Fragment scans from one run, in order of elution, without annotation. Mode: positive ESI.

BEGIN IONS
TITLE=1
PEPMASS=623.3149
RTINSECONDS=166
244.1291 100
245.1338 37
331.1611 32
155.0799 24
126.0583 23
393.9197 21
185.0871 19
571.7504 18
563.8025 18
507.2592 17
295.1542 17
186.0917 15
487.7603 15
465.6918 14
147.0753 14
333.1786 13
521.7551 13
532.2781 13
END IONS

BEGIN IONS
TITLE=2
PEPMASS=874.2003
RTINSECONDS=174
244.1292 100
331.1606 36
245.1308 24
410.2133 13
516.2441 12
246.1306 12
367.1370 11
299.2150 9
80.9454 9
717.5102 9
227.0951 9
742.3641 9
569.6420 9
809.2653 8
864.2875 8
186.0692 8
230.8430 8
459.2094 8
END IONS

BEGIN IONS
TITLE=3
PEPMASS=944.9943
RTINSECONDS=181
495.7657 100
694.3846 100
347.6985 78
945.0073 74
496.2808 60
773.8834 57
540.7689 56
115.1032 52
506.2706 52
801.7908 52
510.1154 52
269.1633 49
383.7289 48
134.8460 48
283.1386 47
471.3242 46
710.1178 45
694.4462 43
END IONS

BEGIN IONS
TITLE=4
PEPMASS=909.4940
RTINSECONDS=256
244.1284 100
355.1604 30
429.2200 16
234.1076 16
416.1653 16
406.1532 15
665.3444 15
245.1350 13
666.8629 13
235.1140 13
627.2750 13
682.3361 13
136.0838 13
159.0930 12
853.6906 12
715.5153 12
805.2845 12
643.3580 12
END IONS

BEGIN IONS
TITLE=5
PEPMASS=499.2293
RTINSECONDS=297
261.1093 100
262.1143 19
187.0002 17
227.0260 16
356.8309 15
178.9980 14
223.1044 14
373.0102 13
211.0247 13
151.0727 13
344.9825 13
219.9800 12
338.8662 12
343.8869 11
346.8385 11
410.8492 11
129.1005 11
323.1319 11
END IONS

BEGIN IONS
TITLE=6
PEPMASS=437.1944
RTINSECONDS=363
437.1928 100
303.1204 34
305.1216 14
304.1280 12
120.0817 8
97.9995 8
409.1591 8
199.9218 8
168.9855 7
124.9981 7
244.0933 7
135.0815 7
407.1793 7
261.0364 6
228.1208 6
115.0370 6
202.1089 6
198.0067 6
END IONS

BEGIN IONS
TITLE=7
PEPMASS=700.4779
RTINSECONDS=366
286.2747 100
268.2631 49
287.2778 38
437.1927 20
269.2687 13
511.1256 13
266.2846 9
284.2550 9
119.0867 9
288.2896 8
289.2357 8
376.2192 8
223.1284 8
440.2007 8
279.2682 8
122.0223 8
565.1625 8
288.2535 7
END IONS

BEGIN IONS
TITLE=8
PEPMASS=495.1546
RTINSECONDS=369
437.1928 100
438.2004 23
119.0847 23
133.1042 14
84.0782 14
236.9659 13
451.1960 12
133.0629 12
191.0618 11
124.9800 11
263.0573 11
250.9108 10
336.2190 10
333.1134 10
185.0133 9
439.1841 9
255.0494 9
308.0197 9
END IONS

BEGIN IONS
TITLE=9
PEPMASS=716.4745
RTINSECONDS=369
302.2700 100
304.2831 46
305.2881 16
117.0907 14
437.1937 14
438.1915 11
247.0527 10
270.9534 10
48.9580 10
304.3444 10
325.1508 10
587.0860 9
331.2150 9
457.1947 9
445.8746 9
459.0242 9
575.5050 9
305.1419 8
END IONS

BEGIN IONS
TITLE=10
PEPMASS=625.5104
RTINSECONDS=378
324.2490 100
325.2568 33
124.9539 10
269.0003 9
374.2328 8
558.0405 8
280.9120 8
348.0137 8
546.9344 7
358.8584 7
518.9215 7
166.1550 7
326.3349 7
488.3623 7
511.0139 7
437.1902 7
327.1793 7
442.0473 7
END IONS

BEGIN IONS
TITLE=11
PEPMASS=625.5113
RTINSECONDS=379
324.2490 100
485.0159 11
197.9004 11
133.0789 10
200.9715 10
211.0885 10
311.1393 9
551.2472 9
277.9511 9
580.3237 9
197.8640 8
296.1043 8
292.1600 8
364.2821 8
413.2650 8
274.9896 8
324.8687 8
324.3017 8
END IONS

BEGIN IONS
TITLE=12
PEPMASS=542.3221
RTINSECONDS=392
184.0744 100
483.2471 44
104.1038 25
124.9937 22
337.2729 22
457.0818 15
526.3331 15
465.1902 14
185.0788 13
371.1549 13
291.1858 13
166.0627 12
195.1083 12
119.0908 12
453.1761 12
483.3005 12
447.1095 12
254.1644 11
END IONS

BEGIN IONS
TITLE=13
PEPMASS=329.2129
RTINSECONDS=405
284.2935 100
88.0748 33
86.0583 31
118.0850 25
116.0719 24
102.0532 24
252.2676 22
314.3047 19
98.0585 16
125.0937 15
240.2328 14
121.0668 12
91.0506 12
327.2114 12
240.8154 12
108.9972 11
139.1080 11
266.1711 11
END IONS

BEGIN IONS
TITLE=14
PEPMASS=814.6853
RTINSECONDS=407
184.0724 100
448.9826 17
97.9938 16
593.0599 15
633.5745 14
241.2541 13
666.1145 13
86.0917 12
382.8810 12
446.1062 12
439.2097 12
352.2805 12
587.1542 12
447.1858 12
432.1272 12
542.9351 11
357.1549 11
274.0941 11
END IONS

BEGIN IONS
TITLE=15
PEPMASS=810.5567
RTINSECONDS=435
184.0736 100
291.2297 60
177.1141 31
86.0946 24
247.2091 20
121.0619 18
175.0943 17
488.8148 14
89.0567 14
134.0968 14
388.8548 13
627.5312 13
810.5511 13
245.0789 13
147.0780 13
149.0955 13
163.0512 13
167.0967 13
END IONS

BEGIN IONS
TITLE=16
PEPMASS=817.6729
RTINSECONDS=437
184.0738 100
185.0733 17
633.5807 15
817.6785 11
554.8237 11
108.0942 10
603.5468 10
546.0513 9
184.1254 9
551.3876 9
167.0068 9
492.6546 8
636.7297 8
814.7095 8
132.9873 8
365.1364 8
784.4479 8
234.9902 8
END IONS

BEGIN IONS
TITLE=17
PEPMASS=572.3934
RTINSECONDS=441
301.1403 100
149.0228 69
205.0847 41
294.2393 34
279.1580 28
302.1463 22
150.0266 20
295.2402 19
267.1809 15
305.1830 13
291.2256 12
415.1320 12
109.1011 12
247.2028 12
367.2211 12
205.0046 12
208.9310 11
223.0900 11
END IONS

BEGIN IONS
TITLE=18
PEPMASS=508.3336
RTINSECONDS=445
508.3323 100
381.1907 16
150.0098 13
142.0591 13
127.0387 13
364.2183 12
356.8770 12
477.2296 12
301.1442 12
364.2828 11
160.0021 11
246.2695 11
391.9582 11
294.3119 10
329.1747 10
450.1796 10
344.8544 10
408.3079 9
END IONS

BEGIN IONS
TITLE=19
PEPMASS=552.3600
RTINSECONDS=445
552.3601 100
109.0984 28
90.9787 27
127.0716 27
184.0755 27
273.1505 27
157.9844 27
272.2741 26
314.2332 25
279.1559 25
385.1833 24
155.0696 24
211.0427 24
341.2719 24
165.0552 23
230.8374 22
496.2356 21
293.0208 20
END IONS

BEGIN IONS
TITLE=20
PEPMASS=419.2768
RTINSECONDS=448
419.2742 100
174.0620 10
112.0441 10
221.1612 9
292.1332 9
140.0662 9
171.0784 9
155.0668 8
158.0215 8
246.2440 8
160.0496 8
385.3854 8
321.1414 7
337.1672 7
163.1451 7
333.1535 7
125.0292 7
149.0202 7
END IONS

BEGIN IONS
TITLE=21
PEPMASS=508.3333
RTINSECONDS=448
508.3329 100
421.2143 38
301.1333 22
220.1277 21
506.3151 21
335.2609 20
142.0565 19
397.3081 18
440.3344 18
80.9507 18
135.0006 18
185.0808 18
259.1143 17
171.0617 16
308.3266 16
327.2006 16
447.1429 16
506.8072 16
END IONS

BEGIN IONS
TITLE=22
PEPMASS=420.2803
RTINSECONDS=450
420.2815 100
293.1306 38
141.0560 19
155.0668 18
207.0759 18
299.2699 18
241.2103 16
182.1206 16
415.1801 16
124.0398 15
83.0061 15
366.1647 15
292.8942 14
369.3225 14
239.1033 13
356.2080 13
253.0973 13
412.1115 13
END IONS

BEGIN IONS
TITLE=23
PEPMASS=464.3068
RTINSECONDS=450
464.3074 100
111.0393 30
171.0654 28
377.1924 22
338.1609 21
156.0734 17
130.0895 16
197.0929 16
203.1160 15
375.9224 15
127.0346 15
447.3908 15
112.0440 14
285.1722 14
272.2883 14
393.4818 14
321.2125 14
294.3075 13
END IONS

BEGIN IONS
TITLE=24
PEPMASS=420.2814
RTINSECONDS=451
420.2825 100
293.1336 44
261.2034 30
122.0707 28
200.1579 26
309.7559 25
269.9726 24
275.8242 24
86.0933 24
129.0464 23
164.9273 22
353.9196 21
350.8263 21
184.0950 20
155.0842 18
356.3321 18
293.1087 17
333.1532 16
END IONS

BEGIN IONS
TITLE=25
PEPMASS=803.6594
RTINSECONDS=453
184.0718 100
661.6070 21
179.0995 13
185.0749 13
117.9875 12
303.9967 12
140.0680 12
490.0906 12
117.0867 12
203.0739 12
659.6095 12
660.5995 12
790.6353 11
95.0797 11
294.1277 11
123.1119 11
772.6514 11
347.8767 10
END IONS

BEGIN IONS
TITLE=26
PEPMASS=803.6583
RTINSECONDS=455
184.0724 100
96.0883 20
215.1251 17
660.6354 16
124.9955 14
662.6188 12
340.9594 12
124.1196 11
783.5630 11
140.8202 11
265.2446 11
535.3065 11
123.1184 11
148.0318 11
133.1019 11
210.0444 11
549.1168 10
666.4728 10
END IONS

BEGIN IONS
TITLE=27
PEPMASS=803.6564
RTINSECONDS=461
184.0731 100
186.0777 20
661.6077 18
185.0733 16
661.6483 13
331.0780 11
432.9498 11
437.9191 11
661.7045 10
785.6575 10
274.0942 10
309.2074 10
184.1035 9
603.8797 9
481.1371 9
542.7127 9
382.2239 9
455.3016 9
END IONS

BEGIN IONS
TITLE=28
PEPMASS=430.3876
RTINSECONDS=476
311.2945 100
312.2966 36
171.1343 18
416.3438 13
278.8368 13
168.0359 13
129.0781 12
191.1140 12
247.8282 12
98.1039 11
111.1118 11
199.1805 11
300.2476 11
95.0851 10
388.1770 10
322.3432 10
428.3992 10
109.0990 10
END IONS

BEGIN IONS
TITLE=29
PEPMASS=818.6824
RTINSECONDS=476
184.0729 100
185.0741 14
818.6783 13
633.5776 10
124.9973 9
80.0501 9
264.2613 7
561.0262 7
275.1382 7
547.7109 7
172.0355 7
186.0798 7
792.6647 6
135.1162 6
416.8022 6
640.6131 6
816.7081 6
277.2822 6
END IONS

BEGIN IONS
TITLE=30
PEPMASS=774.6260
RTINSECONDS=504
184.0731 100
185.0765 12
633.5742 10
634.5752 9
531.0000 7
104.1139 7
191.1059 7
339.2806 7
86.0953 7
113.1305 7
213.9228 7
338.3512 7
519.2704 7
310.1132 6
430.6942 6
424.2049 6
445.2708 6
571.2522 6
END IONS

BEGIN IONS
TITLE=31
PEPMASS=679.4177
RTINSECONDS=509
679.4184 100
184.0736 21
551.3307 18
607.3913 12
663.4512 8
323.1874 8
380.9110 7
496.2735 6
128.1155 6
185.0821 6
205.1070 6
495.2710 6
323.1610 6
490.2442 6
434.1911 6
254.8209 5
473.2594 5
150.0656 5
END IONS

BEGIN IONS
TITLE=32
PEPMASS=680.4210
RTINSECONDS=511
680.4199 100
184.0756 13
607.3873 7
663.4553 7
495.2633 6
552.3331 5
551.3268 5
496.2591 4
677.4108 4
149.0614 4
268.1238 4
664.4726 3
323.1818 3
415.1641 3
185.0750 3
357.1543 3
394.3815 3
538.5059 3
END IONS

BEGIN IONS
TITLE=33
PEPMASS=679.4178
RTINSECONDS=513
679.4165 100
184.0719 21
551.3237 17
607.3911 10
267.1221 9
608.3948 8
495.2672 7
325.1993 6
551.3917 6
546.3156 5
323.1857 5
119.0672 5
125.0003 4
481.3671 4
109.0552 4
150.0678 4
427.3091 4
609.3961 4
END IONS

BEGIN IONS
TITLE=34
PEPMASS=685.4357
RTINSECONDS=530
685.4377 100
184.0726 51
123.1207 17
215.9073 15
287.3015 14
299.2084 13
636.2888 13
483.2407 13
548.4604 13
303.1134 12
559.2294 12
505.4125 12
609.4015 12
311.2987 12
174.9892 11
242.2739 11
581.8865 11
479.1375 11
END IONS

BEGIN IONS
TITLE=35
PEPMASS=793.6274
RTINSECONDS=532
250.1776 100
184.0734 67
266.1721 57
221.1749 42
236.1615 36
408.3066 24
362.3005 20
251.1795 16
605.5482 15
185.0738 14
150.0883 11
606.5502 11
222.1816 11
406.2939 10
178.1209 9
249.1687 9
407.2913 8
191.1376 8
END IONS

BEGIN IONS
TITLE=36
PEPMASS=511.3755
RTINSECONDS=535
248.1282 100
266.1367 52
202.1222 48
220.1344 24
175.1118 22
249.1280 20
267.1504 20
147.1136 19
242.8468 17
85.1058 16
358.2940 15
192.1351 15
146.0986 15
107.0820 14
379.1946 14
91.0489 14
148.0900 14
203.1219 14
END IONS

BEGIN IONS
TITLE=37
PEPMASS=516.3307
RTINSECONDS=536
516.3306 100
202.1229 79
248.1265 72
456.3034 51
404.2017 40
266.1379 38
220.1356 32
175.1107 31
254.2507 28
457.3093 23
345.1915 21
205.1233 20
344.1778 18
266.1821 15
400.2456 15
226.0302 15
193.0454 15
132.0920 15
END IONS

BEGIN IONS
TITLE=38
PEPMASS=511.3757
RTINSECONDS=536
248.1283 100
202.1233 86
249.1276 42
203.1258 35
266.1375 34
175.1095 34
193.1294 25
220.1330 25
322.1984 22
221.1129 20
97.0279 19
119.0487 16
205.1271 16
169.1072 11
267.1374 11
132.0469 11
163.1225 10
176.1171 10
END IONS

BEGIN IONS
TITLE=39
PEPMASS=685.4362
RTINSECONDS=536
685.4329 100
184.0714 42
301.2086 14
609.3973 12
665.4590 12
504.4027 10
139.1457 10
302.2109 9
503.4087 9
481.3680 9
570.9292 9
199.1133 9
131.0665 8
464.2993 8
610.3987 8
138.9019 8
313.8948 8
326.2740 8
END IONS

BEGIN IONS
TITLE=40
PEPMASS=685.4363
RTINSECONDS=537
685.4344 100
184.0702 18
369.1971 15
627.3887 15
212.9470 14
609.3956 12
254.1436 12
318.1665 12
256.1747 12
336.1828 11
630.4908 11
434.2571 11
250.1743 11
379.1907 11
191.1197 10
378.1851 10
496.2736 10
548.4001 10
END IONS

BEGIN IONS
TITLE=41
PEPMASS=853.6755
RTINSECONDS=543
184.0710 100
807.9811 24
668.5840 22
853.6767 22
794.5992 20
576.5080 19
146.9817 17
192.0000 15
746.1882 14
816.9925 14
195.1251 13
571.3329 13
670.6260 13
796.6134 12
849.6628 12
546.2189 12
178.0555 12
192.1405 12
END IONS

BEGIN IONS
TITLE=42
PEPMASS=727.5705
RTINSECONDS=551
685.4338 100
686.4370 43
687.4380 21
339.2898 17
544.5071 16
340.2892 16
627.5664 14
628.5438 13
362.2744 12
392.2845 11
284.2871 11
115.0776 11
113.0565 10
400.7551 10
95.0816 10
227.1103 10
128.1471 9
386.3698 9
END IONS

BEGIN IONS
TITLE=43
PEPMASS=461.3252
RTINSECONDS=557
461.3263 100
184.8841 21
120.1111 15
121.0957 14
168.0390 14
110.0461 12
176.0931 12
172.0308 11
122.1040 11
233.0932 11
164.9278 10
459.2981 10
178.1063 10
307.0270 10
137.0599 9
169.1049 9
254.2444 9
199.1446 9
END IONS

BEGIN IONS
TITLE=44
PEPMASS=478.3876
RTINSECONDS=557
478.3878 100
268.2549 11
239.1441 11
261.0822 11
135.0057 10
151.0734 9
188.0000 9
253.1420 9
224.9203 9
320.1529 9
372.2444 9
254.2349 9
270.0813 9
290.1056 9
434.3207 9
346.1746 8
240.0703 8
357.2785 8
END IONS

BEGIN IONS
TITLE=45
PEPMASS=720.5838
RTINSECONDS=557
184.0732 100
185.0792 33
605.5468 33
361.2650 18
606.5549 17
95.0857 15
320.2276 14
461.3111 14
86.0936 14
242.2961 13
413.2640 13
317.1651 13
175.1316 12
267.2953 12
293.1723 12
319.1436 12
155.1095 12
248.2359 12
END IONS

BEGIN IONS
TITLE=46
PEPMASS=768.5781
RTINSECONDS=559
184.0721 100
710.5100 19
164.0115 17
628.5502 16
407.2205 14
451.3618 13
131.0667 13
162.1366 12
256.1242 12
126.0051 12
627.5339 12
110.0710 11
711.5230 11
95.0837 11
155.1094 11
187.0771 11
341.3464 11
342.7943 11
END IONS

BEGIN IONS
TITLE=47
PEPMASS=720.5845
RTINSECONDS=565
184.0732 100
605.5533 23
117.0901 20
718.4510 19
577.5343 19
606.5757 17
580.5549 17
122.1029 15
334.1670 15
578.5232 14
265.2548 13
129.0535 12
86.0935 12
212.9443 11
155.0072 11
280.9091 11
177.1100 11
523.4421 11
END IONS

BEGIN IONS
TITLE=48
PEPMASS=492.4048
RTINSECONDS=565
492.4026 100
111.9056 16
237.0001 15
255.2564 15
48.0567 15
184.8894 15
163.1151 14
271.2421 14
254.2380 14
243.1229 14
370.3330 13
378.2126 13
418.3184 13
156.0491 13
115.0715 12
441.9765 11
102.0875 11
143.0181 11
END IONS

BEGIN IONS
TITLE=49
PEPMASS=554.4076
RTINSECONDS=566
552.3561 100
551.3608 64
551.4013 61
167.0663 25
197.0776 24
552.6330 18
185.0516 17
101.0698 17
313.3004 17
356.2093 17
251.0853 16
279.1762 16
169.0868 16
97.1005 15
357.2380 15
439.2893 15
159.0231 15
197.1048 15
END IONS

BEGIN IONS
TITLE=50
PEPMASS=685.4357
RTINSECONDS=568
685.4370 100
210.2203 18
609.4055 18
189.0586 16
309.2455 14
221.1348 14
242.8466 14
213.2110 13
81.0689 13
184.0761 13
607.3912 13
133.0974 12
363.1688 12
572.4214 12
233.0259 11
215.0814 11
144.0729 11
351.2623 11
END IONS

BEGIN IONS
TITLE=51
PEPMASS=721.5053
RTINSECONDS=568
184.0721 100
605.5457 43
606.5439 15
577.5203 14
578.5245 13
133.9128 12
149.1344 12
685.4466 12
325.8862 12
185.0772 11
718.4589 11
175.1316 10
239.2327 10
124.9982 10
361.2720 10
282.2797 10
364.2683 10
137.0619 9
END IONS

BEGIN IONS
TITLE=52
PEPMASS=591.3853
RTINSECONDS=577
591.3873 100
479.2622 38
367.1312 17
588.5594 16
327.3328 16
480.2568 13
253.0661 11
109.0720 11
589.4861 10
110.0708 10
146.0937 10
428.2718 9
461.2534 9
310.3131 8
243.2185 8
531.2976 8
281.1786 8
113.1389 8
END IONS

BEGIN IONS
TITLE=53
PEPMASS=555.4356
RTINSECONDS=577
236.1286 100
181.1199 63
276.1208 59
197.0810 57
179.0729 50
151.0735 34
208.1313 29
182.1236 27
205.1360 22
446.2512 22
204.1379 19
234.1111 18
254.2570 17
101.0686 17
350.1930 16
237.1302 15
257.0964 14
239.0899 14
END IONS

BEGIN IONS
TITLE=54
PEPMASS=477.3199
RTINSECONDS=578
477.3199 100
365.1921 41
153.0544 20
366.1991 8
311.2925 5
193.0539 5
154.0558 5
253.0733 5
110.0314 3
219.1355 3
179.0864 3
108.0118 3
197.0684 3
79.0485 3
139.1107 3
242.2062 3
171.0673 3
470.9670 3
END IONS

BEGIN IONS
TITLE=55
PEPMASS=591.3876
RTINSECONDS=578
591.3885 100
479.2603 27
480.2654 14
310.3120 11
367.1281 10
208.0662 8
124.0843 8
327.3381 7
87.0925 6
144.0636 6
237.1592 6
79.1086 6
153.0588 6
280.2233 6
133.0861 6
312.3193 6
477.3342 6
588.5560 6
END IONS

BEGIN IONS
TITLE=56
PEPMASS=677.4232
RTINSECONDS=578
551.3267 100
607.3949 70
677.4247 57
495.2672 46
663.4554 29
617.4048 23
439.2073 21
496.2712 18
608.3959 15
279.0833 12
674.4518 11
565.2892 11
619.3937 10
435.2612 10
149.0764 10
297.0964 9
469.1440 9
127.0918 9
END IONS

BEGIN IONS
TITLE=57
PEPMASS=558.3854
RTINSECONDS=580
197.0807 100
236.1282 93
254.1357 88
558.3812 54
500.3707 49
179.0697 48
239.0940 39
208.1322 39
446.2514 39
198.0848 32
190.1216 29
181.1228 27
305.1746 27
448.2679 26
151.0767 24
255.1377 24
163.1123 24
87.0425 22
END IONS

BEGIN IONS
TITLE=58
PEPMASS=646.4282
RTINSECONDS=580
646.4268 100
586.4080 57
223.0964 52
262.1449 34
644.4164 32
587.4183 20
280.1547 18
205.0868 17
475.2795 17
584.3911 15
474.2821 14
534.3105 13
282.1679 13
590.4048 12
263.7259 11
532.2841 11
413.2948 10
44.9913 10
END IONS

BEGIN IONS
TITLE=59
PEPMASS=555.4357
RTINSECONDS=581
254.1400 100
197.0807 58
208.1327 55
236.1269 54
190.1223 33
163.1134 23
237.1317 22
206.1183 21
498.3544 21
234.1107 20
180.1349 16
255.1392 15
235.1124 15
276.1301 15
161.0625 14
284.8105 14
553.3777 13
239.0965 12
END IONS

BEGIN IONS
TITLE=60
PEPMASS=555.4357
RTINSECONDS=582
236.1275 100
254.1379 93
101.0678 47
208.1313 46
190.1233 40
252.1223 37
163.1103 33
234.1117 31
197.0792 26
218.1191 23
255.1380 18
179.0691 17
209.1358 16
121.1010 15
162.1253 13
237.1299 11
207.0992 11
181.1202 11
END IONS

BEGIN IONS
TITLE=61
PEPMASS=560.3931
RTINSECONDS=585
560.3937 100
236.1269 21
500.3699 18
448.2658 16
237.1301 10
449.2745 9
179.0705 8
197.0826 8
498.3583 8
276.1168 8
503.3318 7
305.1698 7
211.1152 7
216.0965 6
238.1338 6
501.3734 6
135.1212 6
234.1159 5
END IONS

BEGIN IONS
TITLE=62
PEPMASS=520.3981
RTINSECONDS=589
254.2469 100
520.3969 50
255.2507 30
311.3011 17
157.0761 11
95.0836 11
262.1492 11
476.8170 11
212.0459 10
256.1652 10
264.2681 10
197.0766 10
268.2784 10
350.1867 10
139.0777 9
198.1133 9
258.2502 9
371.0711 9
END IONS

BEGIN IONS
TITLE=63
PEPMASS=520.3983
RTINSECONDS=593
254.2469 100
520.3966 47
255.2490 14
267.1580 13
268.1638 12
210.9333 8
351.2260 8
209.0839 7
254.0606 6
197.0798 6
251.1698 6
268.2661 6
61.8997 6
92.9174 6
241.8137 6
157.8098 6
181.0659 6
391.1996 6
END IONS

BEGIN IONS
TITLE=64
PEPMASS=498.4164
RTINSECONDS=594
254.2474 100
272.2583 33
255.2540 32
244.2609 31
320.7864 13
226.2525 12
91.0528 11
286.2116 11
430.1178 11
441.2540 10
101.0698 10
245.2654 10
429.3019 10
256.2643 9
298.9204 9
237.1686 9
283.2799 9
495.8557 9
END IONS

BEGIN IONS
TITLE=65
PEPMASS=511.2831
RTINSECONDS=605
268.2633 100
269.2577 65
142.9386 64
282.2801 29
83.0842 26
86.0567 24
101.0717 24
400.3659 23
508.5597 23
195.1448 23
226.2473 22
254.2541 22
191.1776 21
357.1702 21
286.1407 20
394.1377 20
436.2737 20
177.1047 19
END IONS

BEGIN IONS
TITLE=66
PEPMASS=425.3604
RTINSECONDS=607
425.3597 100
228.1183 10
251.0876 8
125.0006 8
95.0852 7
157.0265 7
225.1438 6
242.2526 6
297.0431 6
272.3070 6
402.9833 6
188.1116 5
226.0813 5
260.0840 5
338.2968 5
346.7731 5
268.2677 4
184.8893 4
END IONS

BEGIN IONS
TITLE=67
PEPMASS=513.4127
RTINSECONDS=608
513.4138 100
268.2656 65
286.2750 21
415.8134 18
142.9433 18
254.2426 18
269.2692 18
357.0237 16
197.0824 15
283.8956 15
282.2840 14
212.2343 13
300.2137 13
261.1270 12
469.3162 12
506.3566 12
97.1005 11
339.2847 11
END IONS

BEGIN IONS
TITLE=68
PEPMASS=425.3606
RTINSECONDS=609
425.3623 100
184.8893 15
310.2781 15
161.1231 12
317.1365 10
406.2141 10
127.1075 10
162.0505 9
128.1113 8
107.0841 8
195.0421 8
268.2677 8
387.3557 7
266.1296 7
391.3447 6
305.1349 6
423.1866 6
423.2234 5
END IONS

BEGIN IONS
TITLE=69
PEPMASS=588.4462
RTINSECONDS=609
213.0743 100
195.0668 28
211.0652 28
193.0475 25
479.2594 22
167.0696 17
139.0735 15
185.0780 15
149.0569 13
177.0513 11
214.0776 10
181.0434 10
212.0678 9
154.0589 9
209.0827 9
287.1907 9
155.1811 9
243.2809 8
END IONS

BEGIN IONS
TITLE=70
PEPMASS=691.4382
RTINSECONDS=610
691.4372 100
251.0903 57
233.0808 22
631.4175 20
325.1638 16
579.3159 12
264.8469 12
87.0442 11
223.0939 11
184.0684 11
688.4797 10
205.0860 10
689.4727 9
632.4212 9
269.1006 9
218.1096 8
131.0802 8
147.0662 7
END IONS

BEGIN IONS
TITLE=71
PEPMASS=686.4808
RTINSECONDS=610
251.0897 100
269.0982 47
205.0878 31
325.1664 27
252.0961 22
164.9199 16
308.1441 16
233.0798 15
290.1437 15
144.0850 11
253.1045 10
164.0073 10
203.0825 10
224.0972 10
269.1386 10
204.7999 9
207.0992 9
364.2107 9
END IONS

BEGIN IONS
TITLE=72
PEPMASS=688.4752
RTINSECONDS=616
251.0911 100
688.4757 88
269.1034 53
325.1613 32
252.0973 30
631.4122 26
308.1520 20
233.0780 20
205.0865 17
628.4573 17
262.1462 15
270.1067 15
381.2246 14
326.1663 13
223.0986 12
629.4603 12
685.4299 12
253.0933 12
END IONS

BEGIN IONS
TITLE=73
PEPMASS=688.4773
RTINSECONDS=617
688.4775 100
251.0918 80
269.1035 46
686.4564 39
325.1644 34
308.1483 26
628.4494 25
205.0871 22
381.2286 18
252.0940 18
234.0835 17
288.1182 15
233.0812 14
576.3470 12
101.0675 11
306.1323 10
518.3339 10
262.1357 10
END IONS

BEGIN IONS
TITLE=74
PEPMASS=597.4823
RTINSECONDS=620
225.0760 100
207.0643 45
189.0519 19
179.0692 18
264.1250 18
262.1075 17
161.0574 15
226.0748 13
197.0845 11
281.1356 10
265.1212 10
151.0756 10
133.0661 8
253.1440 8
411.2719 8
192.1388 8
488.2980 8
282.1365 7
END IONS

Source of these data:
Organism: Homo sapiens
Mass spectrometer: maXis
Method: maXis
Clinical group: non-cystic fibrosis
Material: sputum
Time: day -230
Data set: Rapid Response non-CF1
Keywords: sputum
Accession: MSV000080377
